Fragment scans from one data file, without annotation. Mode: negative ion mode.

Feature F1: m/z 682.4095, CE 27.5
78.958 | 9
140.011 | 5
201.149 | 100
301.218 | 13
682.410 | 16

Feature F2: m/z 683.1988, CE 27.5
67.017 | 22
109.028 | 100
121.028 | 24
123.044 | 4
231.066 | 14
275.056 | 44

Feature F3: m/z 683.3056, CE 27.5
59.012 | 30
83.084 | 17
139.968 | 16
221.154 | 19
249.187 | 49
397.137 | 100
541.368 | 20
683.307 | 50

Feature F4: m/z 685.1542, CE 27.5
121.028 | 18
214.063 | 31
246.054 | 9
250.061 | 15
327.100 | 75
371.089 | 18
435.122 | 53
479.111 | 27
523.101 | 100
685.154 | 50

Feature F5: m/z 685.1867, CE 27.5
86.023 | 4
121.028 | 5
128.034 | 14
215.066 | 5
240.043 | 4
256.020 | 6
407.129 | 3
435.124 | 7
469.111 | 100
470.115 | 5

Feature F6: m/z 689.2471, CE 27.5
122.060 | 54
229.098 | 21
301.120 | 20
319.130 | 55
335.125 | 19
337.083 | 32
369.110 | 19
613.230 | 32
657.221 | 100
689.247 | 67

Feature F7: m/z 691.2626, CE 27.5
94.028 | 25
122.060 | 76
136.076 | 25
166.050 | 26
279.113 | 25
353.115 | 28
615.240 | 26
631.240 | 31
659.232 | 100
691.258 | 73

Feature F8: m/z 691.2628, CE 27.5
120.044 | 94
150.055 | 52
285.041 | 85
301.119 | 32
319.130 | 100
597.239 | 42
641.225 | 60
659.236 | 60
673.251 | 50
691.263 | 79

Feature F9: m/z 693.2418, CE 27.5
150.055 | 13
201.103 | 22
229.098 | 28
301.119 | 33
319.130 | 100
589.231 | 35
601.234 | 24
613.232 | 62
631.242 | 45
649.249 | 35

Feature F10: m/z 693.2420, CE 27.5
132.044 | 12
176.034 | 14
229.098 | 20
255.113 | 14
257.094 | 14
273.124 | 19
317.115 | 18
335.125 | 100
357.110 | 23
649.254 | 14

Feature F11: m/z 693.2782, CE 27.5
94.028 | 90
120.044 | 61
120.081 | 66
138.055 | 55
150.055 | 83
279.113 | 100
617.226 | 76
643.241 | 98
657.257 | 75
675.266 | 67

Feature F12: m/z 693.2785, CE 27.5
122.060 | 21
134.060 | 40
136.076 | 22
152.071 | 47
188.071 | 17
295.109 | 41
486.167 | 25
504.177 | 35
518.193 | 28
536.203 | 100

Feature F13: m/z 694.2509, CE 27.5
100.075 | 4
102.055 | 39
128.034 | 59
146.045 | 11
163.112 | 4
217.159 | 8
279.160 | 19
285.041 | 19
390.192 | 6
408.203 | 100

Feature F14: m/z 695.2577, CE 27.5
94.028 | 78
120.080 | 100
122.060 | 40
138.055 | 58
253.134 | 90
555.225 | 58
573.237 | 63
591.246 | 74
615.246 | 99
633.256 | 59

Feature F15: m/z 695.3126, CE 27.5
59.012 | 100
78.958 | 9
695.311 | 39

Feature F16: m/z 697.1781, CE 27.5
59.012 | 100

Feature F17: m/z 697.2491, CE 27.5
134.060 | 12
152.070 | 7
323.101 | 13
341.111 | 20
540.166 | 14
635.213 | 11
647.214 | 35
665.224 | 100
679.239 | 17
697.249 | 71

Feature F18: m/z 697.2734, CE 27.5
94.028 | 11
120.081 | 10
124.039 | 100
136.040 | 9
154.050 | 7
587.213 | 25
607.248 | 8
619.243 | 19
629.226 | 7
647.236 | 9

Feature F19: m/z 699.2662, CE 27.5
128.035 | 30
345.087 | 37
466.172 | 42
510.163 | 41
511.172 | 55
542.187 | 100
649.225 | 75
667.238 | 50
681.255 | 67
699.274 | 60

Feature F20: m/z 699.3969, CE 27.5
59.012 | 23
97.065 | 4
101.023 | 3
125.060 | 36
143.070 | 80
253.093 | 9
277.217 | 100
278.221 | 3

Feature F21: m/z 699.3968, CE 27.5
59.012 | 18
171.102 | 100
249.186 | 45
253.093 | 7

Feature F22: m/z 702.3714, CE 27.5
61.987 | 100
171.102 | 8
172.105 | 3

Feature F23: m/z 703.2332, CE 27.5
86.023 | 10
120.011 | 11
127.086 | 14
128.034 | 100
153.066 | 7
160.015 | 4
171.077 | 35
175.040 | 5
231.044 | 8
249.055 | 73

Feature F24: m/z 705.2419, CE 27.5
120.044 | 14
136.075 | 10
150.055 | 15
229.098 | 15
263.082 | 13
273.125 | 23
278.106 | 20
317.115 | 20
335.125 | 100
673.215 | 24

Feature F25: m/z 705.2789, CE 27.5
134.060 | 30
150.055 | 34
257.094 | 45
293.094 | 33
319.131 | 19
335.125 | 23
349.140 | 100
611.245 | 22
655.248 | 28
673.249 | 35

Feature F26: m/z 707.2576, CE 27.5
122.060 | 10
136.076 | 10
150.055 | 9
229.098 | 16
230.120 | 10
257.093 | 8
273.125 | 23
317.115 | 17
335.125 | 100
371.125 | 6

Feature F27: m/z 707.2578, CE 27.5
94.028 | 100
99.007 | 61
138.055 | 71
144.081 | 45
172.076 | 54
213.103 | 49
231.114 | 85
269.129 | 32
387.157 | 62
707.258 | 62

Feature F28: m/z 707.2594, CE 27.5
106.041 | 16
174.092 | 11
212.107 | 13
274.121 | 31
280.134 | 24
298.145 | 13
324.124 | 15
342.135 | 79
346.106 | 20
364.117 | 100

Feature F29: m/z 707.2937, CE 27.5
122.060 | 25
134.060 | 47
152.071 | 43
293.093 | 29
319.130 | 32
550.219 | 32
645.256 | 26
657.257 | 64
675.268 | 100
707.294 | 28

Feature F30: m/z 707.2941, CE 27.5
94.028 | 98
134.060 | 86
138.055 | 54
150.055 | 59
275.104 | 76
279.114 | 61
625.231 | 67
643.240 | 100
657.258 | 79
675.269 | 96

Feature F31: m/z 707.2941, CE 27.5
134.060 | 73
152.071 | 71
293.093 | 63
337.084 | 39
518.189 | 36
550.220 | 100
645.255 | 36
657.257 | 83
675.267 | 100
707.298 | 44

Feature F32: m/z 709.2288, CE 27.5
134.060 | 3
152.070 | 5
227.083 | 4
228.086 | 3
243.114 | 4
257.093 | 5
271.109 | 13
299.104 | 30
317.114 | 100

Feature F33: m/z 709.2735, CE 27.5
94.028 | 14
134.060 | 15
152.071 | 13
271.109 | 17
295.109 | 12
299.104 | 34
303.098 | 12
317.114 | 100
504.179 | 21
536.205 | 19

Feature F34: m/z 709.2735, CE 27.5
94.028 | 98
120.044 | 53
136.039 | 78
138.055 | 73
148.039 | 58
279.114 | 79
631.241 | 80
649.251 | 100
673.253 | 89
691.261 | 66

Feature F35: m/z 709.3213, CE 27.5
59.012 | 25
71.012 | 14
89.023 | 27
113.023 | 11
179.055 | 14
277.217 | 16
323.101 | 10
341.109 | 100
601.329 | 11
709.319 | 19

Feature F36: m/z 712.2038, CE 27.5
99.055 | 16
121.028 | 40
128.034 | 43
143.045 | 58
153.000 | 23
254.078 | 16
272.089 | 100
277.054 | 40
439.107 | 44
712.204 | 14

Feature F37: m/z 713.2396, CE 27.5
121.028 | 25
188.048 | 25
306.090 | 25
439.153 | 40
519.181 | 58
545.195 | 19
563.211 | 48
607.197 | 100
625.222 | 44
669.252 | 37

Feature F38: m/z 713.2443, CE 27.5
120.045 | 17
150.055 | 12
305.091 | 9
323.103 | 26
341.112 | 27
438.144 | 10
663.207 | 55
681.217 | 100
695.228 | 26
713.245 | 89

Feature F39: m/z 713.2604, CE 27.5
94.028 | 25
122.060 | 15
134.060 | 44
138.055 | 15
152.071 | 55
239.119 | 20
279.114 | 27
520.209 | 15
659.273 | 30
677.284 | 100

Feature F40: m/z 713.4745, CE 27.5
677.499 | 3
713.475 | 100

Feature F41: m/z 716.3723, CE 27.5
61.987 | 100

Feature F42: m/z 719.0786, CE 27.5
96.959 | 100
269.046 | 13
445.078 | 4
621.110 | 4

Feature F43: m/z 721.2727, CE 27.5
229.098 | 8
243.113 | 13
257.093 | 26
259.109 | 12
272.117 | 17
275.104 | 15
290.127 | 11
334.118 | 9
349.141 | 100
371.125 | 8

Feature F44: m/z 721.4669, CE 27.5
59.012 | 87
87.043 | 62
153.092 | 27
287.238 | 21
305.249 | 97
327.231 | 100
349.239 | 26
359.223 | 34
371.221 | 27
721.470 | 46

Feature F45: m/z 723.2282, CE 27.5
106.041 | 6
174.092 | 6
280.134 | 13
294.081 | 10
298.145 | 7
324.124 | 8
334.077 | 12
342.135 | 47
380.082 | 100
723.224 | 21

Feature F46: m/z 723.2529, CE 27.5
94.028 | 69
99.007 | 36
138.055 | 49
199.087 | 80
229.098 | 37
247.109 | 35
293.094 | 33
335.125 | 100
387.157 | 35
723.254 | 62

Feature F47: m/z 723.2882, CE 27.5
120.044 | 76
138.055 | 43
150.055 | 52
293.093 | 90
319.130 | 42
337.083 | 57
566.215 | 84
673.253 | 100
691.262 | 82
723.290 | 77

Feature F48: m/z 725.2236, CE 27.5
120.044 | 4
227.082 | 5
228.090 | 3
243.113 | 4
257.093 | 7
271.109 | 14
299.104 | 31
317.114 | 100
371.124 | 6
552.198 | 5

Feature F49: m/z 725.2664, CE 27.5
188.071 | 35
293.093 | 25
295.109 | 66
500.148 | 42
508.173 | 40
518.157 | 46
532.169 | 26
536.167 | 39
550.185 | 47
568.195 | 100

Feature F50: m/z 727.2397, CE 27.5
94.028 | 19
120.081 | 17
122.060 | 66
138.055 | 16
166.050 | 23
279.114 | 31
534.186 | 16
631.241 | 30
659.237 | 44
691.262 | 100

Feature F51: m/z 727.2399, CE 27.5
122.060 | 8
136.040 | 5
136.075 | 9
150.055 | 9
229.098 | 14
230.120 | 10
257.093 | 7
273.125 | 24
317.114 | 16
335.125 | 100

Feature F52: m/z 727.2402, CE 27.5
94.028 | 30
166.050 | 30
279.114 | 29
317.115 | 37
335.125 | 63
534.186 | 24
641.229 | 30
659.238 | 53
673.255 | 42
691.264 | 100

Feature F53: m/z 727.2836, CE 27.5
65.997 | 9
138.054 | 6
176.071 | 6
241.098 | 18
242.106 | 11
252.088 | 100
286.096 | 11
424.155 | 10
442.163 | 46
474.191 | 16

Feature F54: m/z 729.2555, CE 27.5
134.060 | 29
152.071 | 27
188.071 | 16
295.109 | 39
307.108 | 15
335.126 | 13
442.176 | 14
486.167 | 16
504.178 | 53
536.204 | 100

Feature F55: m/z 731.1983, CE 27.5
78.958 | 74
96.968 | 100
199.001 | 8
241.073 | 7
255.089 | 10
257.082 | 13
449.460 | 6
455.098 | 89
575.103 | 8
651.288 | 7

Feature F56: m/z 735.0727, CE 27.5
96.959 | 23
285.041 | 100
461.073 | 40
637.105 | 11

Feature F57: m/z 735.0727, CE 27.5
96.959 | 19
133.028 | 4
285.041 | 100
286.045 | 3
340.998 | 10
395.007 | 4
461.073 | 45
499.019 | 4
637.105 | 11
675.052 | 5

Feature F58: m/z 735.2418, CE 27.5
134.060 | 14
279.114 | 10
345.085 | 11
448.162 | 17
493.162 | 13
511.174 | 12
542.189 | 25
667.243 | 17
681.256 | 24
699.266 | 100

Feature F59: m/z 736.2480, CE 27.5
61.987 | 41
227.083 | 3
243.114 | 3
257.094 | 3
271.110 | 10
299.104 | 24
317.114 | 100
355.130 | 5

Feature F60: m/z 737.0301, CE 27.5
96.959 | 25
99.924 | 33
115.919 | 36
116.927 | 55
274.950 | 28
285.041 | 100
286.044 | 33
287.047 | 19
461.073 | 24
462.075 | 19

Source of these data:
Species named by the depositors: Marchantia polymorpha
Mass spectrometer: Q Exactive
Data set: Reference metabolome of Marchantia polymorpha, several tissues, redundant spectra removed
